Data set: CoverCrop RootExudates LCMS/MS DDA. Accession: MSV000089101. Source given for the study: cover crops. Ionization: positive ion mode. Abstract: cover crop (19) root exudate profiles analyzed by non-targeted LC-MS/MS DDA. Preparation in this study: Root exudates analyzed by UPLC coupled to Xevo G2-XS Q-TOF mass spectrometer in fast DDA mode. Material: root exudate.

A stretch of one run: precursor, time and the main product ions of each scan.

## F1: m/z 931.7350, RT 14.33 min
(117.0910,0.05); (177.0421,0.05); (277.1628,0.05); (435.2914,0.11); (540.6704,0.06); (744.8082,0.05); (755.9294,0.06); (764.5286,0.11); (885.7410,0.07); (899.0433,0.07); (931.7366,1.00)

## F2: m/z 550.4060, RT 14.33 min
(57.0691,0.33); (131.0876,0.23); (259.1700,0.26); (272.1499,0.22); (294.2158,0.21); (307.0743,0.61); (311.2403,0.36); (355.1016,0.85); (434.3630,0.20); (532.4765,0.20); (550.4078,1.00)

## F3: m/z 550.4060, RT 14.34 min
(109.0308,0.25); (220.0965,0.19); (231.1729,0.18); (247.9711,0.22); (281.2931,0.25); (310.2381,0.31); (335.1903,0.31); (393.2960,0.18); (511.0413,0.25); (550.4018,1.00)

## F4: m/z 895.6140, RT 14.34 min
(255.2286,0.04); (282.0499,0.07); (301.1892,0.04); (468.2376,0.04); (652.4696,0.04); (802.1181,0.04); (814.9459,0.04); (850.9352,0.04); (895.6086,1.00)

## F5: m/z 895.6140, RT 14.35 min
(102.0601,0.03); (117.0880,0.04); (157.1299,0.09); (562.0596,0.03); (604.0676,0.03); (807.5385,0.04); (811.5727,0.03); (872.9363,0.04); (895.6159,1.00)

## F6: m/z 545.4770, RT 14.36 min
(277.1540,0.33); (416.3626,0.45); (454.2886,1.00); (505.3929,0.58); (527.3397,0.33)

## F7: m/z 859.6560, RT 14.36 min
(233.1780,0.07); (246.1607,0.06); (248.9203,0.05); (359.2451,0.05); (385.1758,0.05); (441.2961,0.10); (463.3369,0.07); (551.5149,0.07); (561.4227,0.09); (569.9821,0.06); (683.7407,0.05); (739.4682,0.05); (759.5046,0.07); (798.9342,0.06); (843.3150,0.05); (859.6536,1.00)

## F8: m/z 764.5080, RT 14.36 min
(124.0813,0.15); (369.3118,0.14); (387.2358,0.14); (403.1059,0.19); (434.3159,0.16); (446.2196,0.16); (462.1012,0.16); (679.9009,0.21); (682.9323,0.14); (717.5444,0.16); (718.5415,0.16); (759.4504,0.20); (764.5011,1.00)

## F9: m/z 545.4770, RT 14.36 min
(177.1660,0.25); (295.1740,0.31); (373.2496,0.33); (505.4050,0.29); (518.2922,0.21); (545.4809,1.00)

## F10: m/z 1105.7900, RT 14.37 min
(773.9103,0.46); (801.5145,0.81); (824.7202,0.56); (827.6491,0.49); (845.9230,1.00); (865.2117,0.76); (951.0651,0.46); (1063.6737,0.44)

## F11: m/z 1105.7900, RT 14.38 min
(547.3679,1.00); (579.3811,0.90); (640.5837,0.64); (679.4281,0.95); (710.8696,0.85); (752.9926,0.51)

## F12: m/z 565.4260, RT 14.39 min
(147.0611,0.32); (219.0070,0.32); (276.9999,0.40); (282.2683,0.41); (311.3135,0.44); (326.9984,0.33); (396.1906,0.32); (441.7945,1.00); (442.8042,0.76); (480.9557,0.35)

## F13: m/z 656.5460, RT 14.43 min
(162.0497,0.81); (318.2339,0.30); (350.2208,1.00); (356.2137,0.23); (384.3168,0.48); (558.3566,0.27); (615.9440,0.23)

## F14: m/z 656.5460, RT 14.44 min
(101.0574,0.05); (155.0034,0.05); (318.2418,0.09); (364.1808,0.06); (381.2967,0.05); (385.3191,0.05); (396.4220,0.07); (446.9412,0.06); (459.2809,0.05); (471.4432,0.05); (485.3009,0.05); (513.3865,0.05); (600.6360,0.13); (620.8854,0.06); (622.4843,0.05); (644.2697,0.08); (656.5557,1.00)

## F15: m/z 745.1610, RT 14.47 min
(129.0568,0.04); (161.0265,0.04); (183.0698,0.05); (273.2168,0.04); (428.3011,0.02); (439.2828,0.02); (472.6871,0.03); (531.2839,0.04); (575.5146,0.04); (576.3616,0.02); (593.4099,0.03); (596.1401,0.04); (621.9765,0.04); (658.3378,0.02); (670.4001,0.02); (683.5205,0.02); (687.5984,0.03); (705.5013,0.04); (725.8340,0.04); (728.5247,0.02); (736.2823,0.04); (745.1713,1.00)

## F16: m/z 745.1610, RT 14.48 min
(155.0136,0.31); (261.9623,0.49); (419.1674,0.29); (435.1100,0.39); (450.3041,1.00); (489.3206,0.29); (505.3152,0.34); (512.6714,0.39); (517.8357,0.34); (606.9005,0.49); (620.1250,0.29); (637.1419,0.29); (669.4091,0.39); (670.4058,0.38); (718.1554,0.36)

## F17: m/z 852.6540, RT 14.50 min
(185.1072,0.05); (189.0614,0.07); (356.0778,0.06); (385.1516,0.06); (435.1856,0.11); (450.2624,0.06); (548.4492,0.08); (579.4863,0.06); (583.4037,0.09); (754.2672,0.09); (766.5995,0.04); (767.7236,0.06); (789.5950,0.04); (790.6916,0.04); (807.6911,0.10); (852.6566,1.00)

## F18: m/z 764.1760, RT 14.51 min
(194.1154,0.09); (227.1879,0.09); (283.2643,0.09); (317.2144,0.11); (378.9286,0.13); (401.3563,0.10); (469.0945,0.10); (502.8463,0.13); (506.3209,0.13); (507.5073,0.10); (522.9331,0.09); (523.2718,0.11); (652.4270,0.09); (723.4893,0.21); (734.0272,0.10); (736.5011,0.11); (740.4062,0.09); (753.4843,0.12); (760.6347,0.13); (764.1844,1.00)

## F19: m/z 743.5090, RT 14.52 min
(117.0948,0.31); (157.1252,0.84); (184.1022,0.40); (233.2329,0.25); (298.2835,0.27); (304.2139,0.25); (327.2770,0.32); (380.2492,0.27); (400.2658,0.27); (409.7641,0.33); (437.7630,0.28); (439.7802,0.36); (449.3123,0.65); (496.3147,0.63); (496.3373,1.00); (512.9164,0.29); (524.8378,0.33); (554.7013,0.40); (555.3729,0.43); (583.8829,0.27); (659.4668,0.41); (659.5201,0.39); (670.9554,0.57); (698.4674,1.00); (702.9227,0.28); (716.4562,0.25); (743.5084,0.76)

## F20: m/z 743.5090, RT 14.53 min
(186.1190,0.20); (195.0096,0.29); (213.0146,0.20); (237.1462,0.22); (247.8241,0.58); (262.2087,0.26); (273.1938,0.40); (273.6941,0.48); (292.1859,0.33); (293.2106,0.28); (380.7509,0.26); (409.2716,0.20); (433.2372,0.23); (456.3244,0.20); (467.3075,0.20); (496.8272,0.27); (553.3583,0.30); (558.3572,0.21); (614.4614,0.21); (667.5023,0.24); (680.4720,0.20); (690.9443,0.20); (721.5060,1.00); (738.1323,0.54)

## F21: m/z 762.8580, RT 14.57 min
(186.1246,0.13); (244.1598,0.11); (308.1040,0.09); (375.2957,0.11); (376.3098,0.10); (379.2286,0.10); (430.0817,0.13); (448.3268,0.09); (459.5496,0.10); (463.3111,0.14); (521.3747,0.09); (525.8472,0.09); (574.3795,0.09); (576.4948,0.11); (583.3689,0.10); (604.4721,0.09); (604.5092,0.28); (634.9083,0.11); (678.5397,0.11); (678.8274,0.11); (700.4460,0.10); (717.4814,0.11); (723.4828,0.58); (723.5063,1.00)

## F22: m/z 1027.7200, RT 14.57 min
(117.0896,0.05); (309.2195,0.05); (325.0346,0.05); (547.0873,0.05); (610.0115,0.07); (764.8442,0.05); (803.2326,0.07); (826.9353,0.07); (946.9575,0.12); (1001.6288,0.05); (1011.3141,0.05); (1022.7207,0.05); (1027.7231,1.00)

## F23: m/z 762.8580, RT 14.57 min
(157.1156,0.08); (175.1248,0.09); (286.8499,0.08); (334.2418,0.31); (376.3336,0.17); (434.1425,0.09); (440.3852,0.09); (497.3220,0.09); (524.8538,0.10); (550.3742,0.09); (559.5000,0.11); (560.4435,0.11); (563.4058,0.19); (609.3025,0.10); (661.4570,0.24); (669.4523,0.11); (679.9584,0.15); (716.6126,0.13); (723.4860,0.44); (723.5013,1.00); (727.4545,0.08)

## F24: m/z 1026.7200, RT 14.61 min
(101.0584,0.12); (255.9461,0.16); (312.2707,0.11); (369.2567,0.18); (611.2800,0.16); (620.2257,0.11); (668.9612,0.15); (679.5613,0.16); (729.2413,0.17); (780.5716,0.10); (797.5418,0.11); (813.0307,0.17); (944.8865,0.13); (980.6646,0.13); (1008.0536,0.11); (1026.7108,1.00)

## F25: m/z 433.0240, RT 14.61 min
(73.0468,0.08); (73.0505,0.07); (277.1472,0.04); (326.9654,1.00); (327.9348,0.10); (327.9522,0.08); (327.9708,0.10); (327.9847,0.05); (328.9569,0.08); (328.9799,0.04); (340.1012,0.08); (384.9556,0.04); (400.0034,0.03); (415.0388,0.48); (416.0299,0.21); (416.0492,0.15); (417.0540,0.05)

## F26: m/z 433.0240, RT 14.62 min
(73.0472,0.28); (139.0719,0.05); (164.1075,0.05); (231.1557,0.08); (244.1029,0.04); (260.1172,0.07); (269.8666,0.08); (288.1901,0.04); (297.0330,0.05); (326.9566,0.48); (326.9652,1.00); (326.9793,0.80); (327.9654,0.31); (327.9826,0.06); (328.9593,0.09); (328.9790,0.16); (343.0128,0.05); (352.2965,0.04); (384.9637,0.04); (390.2434,0.11); (402.0028,0.06); (415.0324,0.48); (415.0487,0.20); (416.0350,0.22)

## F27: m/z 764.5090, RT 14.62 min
(172.1459,0.06); (256.1489,0.07); (278.1738,0.11); (344.3289,0.05); (386.2355,0.07); (442.3746,0.10); (465.3489,0.04); (507.1048,0.05); (557.3650,0.05); (584.8828,0.04); (709.5904,0.07); (719.4865,0.04); (719.5452,0.07); (745.8364,0.04); (764.5202,1.00)

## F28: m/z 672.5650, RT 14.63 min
(341.0349,0.38); (396.2519,0.43); (410.2626,0.87); (447.3112,0.38); (517.3002,1.00); (537.4729,0.36); (605.2268,0.34); (620.5370,0.36)

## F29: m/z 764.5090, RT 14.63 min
(107.9642,0.03); (207.1323,0.03); (391.3701,0.03); (402.0810,0.07); (430.2968,0.04); (439.3432,0.03); (488.0770,0.03); (509.2897,0.03); (635.4669,0.03); (664.4416,0.03); (681.4374,0.03); (682.9500,0.03); (747.6208,0.05); (752.0892,0.03); (764.5184,1.00)

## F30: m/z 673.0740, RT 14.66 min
(205.0170,0.41); (232.9834,0.61); (384.1082,0.41); (403.2906,0.43); (476.3023,0.43); (558.9150,0.43); (588.4842,0.47); (616.5500,1.00); (633.7335,0.43); (655.3080,0.37)

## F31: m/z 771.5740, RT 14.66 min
(233.1673,0.59); (237.1152,0.56); (405.2254,0.56); (415.2731,0.56); (445.2978,0.66); (489.2185,0.66); (515.3438,0.75); (603.3358,0.84); (687.1589,0.62); (698.2228,0.69); (724.2234,1.00); (754.7581,0.69)

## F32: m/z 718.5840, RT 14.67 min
(301.0675,0.48); (346.2891,0.60); (446.2871,0.83); (487.1849,0.50); (497.8449,0.55); (581.3022,1.00); (607.3026,0.45); (636.9482,0.48); (656.4534,0.48)

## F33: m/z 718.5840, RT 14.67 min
(83.0879,0.08); (87.0456,0.04); (257.2326,0.04); (270.1260,0.04); (291.2289,0.05); (529.4114,0.04); (566.4357,0.04); (567.5273,0.04); (581.6837,0.08); (636.9352,0.04); (651.4244,0.05); (658.9515,0.04); (670.8583,0.07); (677.5097,0.04); (692.1254,0.04); (705.4210,0.06); (718.5940,1.00)

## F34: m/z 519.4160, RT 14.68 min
(147.0663,0.20); (147.0742,0.60); (147.0844,0.12); (200.1921,0.13); (257.2136,0.18); (281.0558,1.00); (282.0533,0.69); (326.9594,0.30); (326.9755,0.26); (337.1558,0.14); (341.0312,0.39); (415.0173,0.13); (417.0278,0.16); (438.3399,0.13); (461.2824,0.12); (487.2965,0.18)

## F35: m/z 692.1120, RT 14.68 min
(255.2321,0.64); (275.1597,0.34); (358.3774,0.31); (436.4141,0.33); (440.9565,0.36); (525.2297,0.33); (555.8569,0.41); (607.4047,0.53); (610.9729,0.43); (632.5806,0.41); (637.4814,0.50); (641.4317,1.00); (674.5340,0.36); (674.7325,0.43)

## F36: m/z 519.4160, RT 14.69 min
(147.0638,0.10); (148.0587,0.09); (207.0307,0.10); (223.0648,0.15); (281.0525,1.00); (326.9605,0.09); (327.9732,0.12); (341.0322,0.11); (342.0169,0.09); (342.0441,0.22); (415.0160,0.11); (464.2500,0.13); (479.2518,0.12); (509.7451,0.15)

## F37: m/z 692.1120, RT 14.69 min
(185.0836,0.77); (201.2012,0.90); (249.2161,0.65); (312.7645,0.65); (381.7590,0.97); (435.2524,0.61); (525.3660,1.00); (526.9402,0.65); (577.3787,0.65); (606.7311,0.61); (650.9227,0.68); (651.4788,0.71); (675.0034,0.61)

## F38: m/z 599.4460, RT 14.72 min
(57.0323,0.16); (89.0566,0.14); (177.1058,0.14); (195.1210,0.15); (270.9921,0.15); (279.1791,0.16); (303.1424,0.14); (326.2790,0.15); (363.9113,0.14); (416.2548,0.13); (490.2697,0.14); (508.3040,0.17); (559.5048,1.00); (584.4273,0.16)

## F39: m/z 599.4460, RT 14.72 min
(170.9581,0.26); (281.2484,0.18); (289.9445,0.13); (309.3286,0.13); (372.1737,0.13); (415.2522,0.19); (508.3107,0.14); (521.0004,0.14); (553.3239,0.28); (554.3196,0.13); (558.4975,0.13); (559.4923,0.13); (559.5178,1.00); (559.5345,0.31)

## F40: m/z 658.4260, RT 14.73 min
(89.0547,0.51); (161.1055,0.46); (180.8887,0.51); (207.0959,0.46); (244.1861,1.00); (254.1671,0.69); (284.0097,0.64); (310.1856,0.46); (366.9817,0.49); (410.0908,0.82); (417.7618,0.46); (489.1831,0.51); (530.1819,0.46); (577.7365,0.74); (614.3243,0.59); (617.4835,0.62)
